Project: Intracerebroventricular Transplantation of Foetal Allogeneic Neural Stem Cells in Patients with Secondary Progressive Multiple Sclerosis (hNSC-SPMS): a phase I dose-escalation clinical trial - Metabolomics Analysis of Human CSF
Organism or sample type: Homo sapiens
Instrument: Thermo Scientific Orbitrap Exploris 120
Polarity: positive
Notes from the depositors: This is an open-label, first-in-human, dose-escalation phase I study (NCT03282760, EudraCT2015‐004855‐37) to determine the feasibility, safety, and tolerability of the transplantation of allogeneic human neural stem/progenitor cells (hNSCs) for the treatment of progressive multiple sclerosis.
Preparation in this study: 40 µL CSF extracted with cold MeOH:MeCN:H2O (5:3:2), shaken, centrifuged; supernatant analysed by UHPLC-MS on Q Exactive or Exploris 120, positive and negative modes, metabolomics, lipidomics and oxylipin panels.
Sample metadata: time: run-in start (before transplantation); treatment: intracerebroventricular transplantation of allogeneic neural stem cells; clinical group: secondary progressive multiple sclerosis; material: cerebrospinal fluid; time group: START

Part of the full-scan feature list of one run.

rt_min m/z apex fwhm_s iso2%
1.79 205.9620 7.5e4 6 -
1.79 286.8815 7.2e4 3 -
1.79 241.8838 7.0e4 4 -
1.79 370.8352 6.6e4 2 -
1.79 334.3526 5.7e4 5 -
1.79 595.1559 5.3e4 66 -
1.79 268.4071 5.1e4 3 -
1.79 260.8938 5.1e4 3 -
1.79 111.9685 5.0e4 4 -
1.79 184.4854 5.0e4 2 -
1.79 280.8678 4.9e4 5 -
1.79 128.9712 4.5e4 5 -
1.79 189.0082 4.5e4 3 -
1.79 130.9665 8.7e5 4 -
1.79 328.2330 8.0e5 1 -
1.79 275.8888 7.4e5 4 -
1.79 266.8835 7.3e5 4 -
1.79 156.9660 5.0e5 4 -
1.79 255.3755 3.3e5 4 -
1.79 195.1127 3.0e5 1 -
1.79 291.3781 2.9e5 4 -
1.79 137.9876 2.7e5 3 -
1.79 227.9828 2.6e5 3 -
1.79 270.9099 2.5e5 5 -
1.79 169.9773 2.4e5 4 -
1.79 258.8866 2.3e5 3 -
1.79 302.8860 2.1e5 4 -
1.79 115.9642 2.0e5 6 -
1.79 159.9618 1.9e5 4 -
1.79 265.8859 1.8e5 4 -
1.79 304.3849 1.3e5 4 -
1.79 217.0032 9.8e4 4 -
1.79 254.3778 9.8e4 4 -
1.79 96.9611 9.3e4 5 -
1.79 124.0394 9.1e4 63 -
1.79 169.9976 8.6e4 4 -
1.79 174.9766 8.1e4 4 -
1.79 117.9597 7.9e4 5 -
1.79 115.0755 7.7e4 2 -
1.79 259.8943 6.3e4 3 -
1.79 217.9984 6.2e4 3 -
1.79 556.1726 5.8e4 63 -
1.79 146.9614 5.7e4 4 -
1.79 101.1076 5.5e4 25 -
1.79 279.2319 5.4e4 67 -
1.79 129.4425 5.3e4 2 -
1.79 135.9454 5.2e4 3 -
1.79 145.9295 5.2e4 4 -
1.79 116.9621 5.1e4 4 -
1.79 238.4306 5.1e4 2 -
1.79 143.0703 4.8e4 25 -
1.79 178.9907 4.7e4 7 -
1.79 112.9670 4.6e4 8 -
1.79 158.0965 3.5e5 1 -
1.79 303.9993 3.3e5 1 -
1.79 319.1363 2.1e5 1 -
1.79 295.1289 1.6e5 1 -
1.79 150.4579 9.6e4 4 -
1.79 83.0605 7.0e4 2 -
1.79 155.0703 6.5e4 24 -
1.79 262.8570 6.2e4 4 -
1.79 630.1922 4.9e4 4 -
1.79 167.1067 4.7e4 4 -
1.79 217.4251 4.6e4 4 -
1.79 102.0096 4.6e4 4 -
1.79 111.9846 4.5e4 2 -
1.80 183.0991 3.8e5 1 -
1.80 185.0786 8.9e4 2 -
1.80 284.9109 5.4e4 2 -
1.80 147.0309 4.8e4 7 -
1.80 247.1441 6.5e5 1 -
1.80 246.1700 4.2e5 1 -
1.80 157.0836 3.9e5 1 -
1.80 143.1068 1.3e5 1 -
1.80 201.1096 1.1e5 1 -
1.80 135.1017 8.6e4 2 -
1.80 250.3966 7.5e4 4 -
1.80 167.9985 4.5e4 7 -
1.81 209.1384 8.4e5 1 -
1.81 393.2096 8.1e5 1 -
1.81 199.0940 2.5e5 1 -
1.81 215.0889 2.0e5 1 -
1.81 225.1096 1.3e5 3 -
1.81 147.9705 8.7e4 4 -
1.81 110.5219 2.1e5 4 -
1.81 153.1274 1.2e5 3 -
1.81 259.0138 9.0e4 3 -
1.82 955.1916 2.7e5 1 -
1.82 787.6881 1.4e5 1 -
1.82 838.7930 1.3e5 2 -
1.82 893.5111 1.2e5 1 -
1.82 788.5708 1.1e5 1 -
1.82 160.0968 8.5e4 3 -
1.82 253.1646 6.2e5 2 -
1.82 99.0138 2.7e5 3 -
1.83 259.1152 3.9e5 2 -
1.83 164.1434 1.2e5 1 -
1.83 243.1203 8.1e5 1 -
1.83 342.2123 1.1e5 2 -
1.83 127.0755 9.6e4 1 -
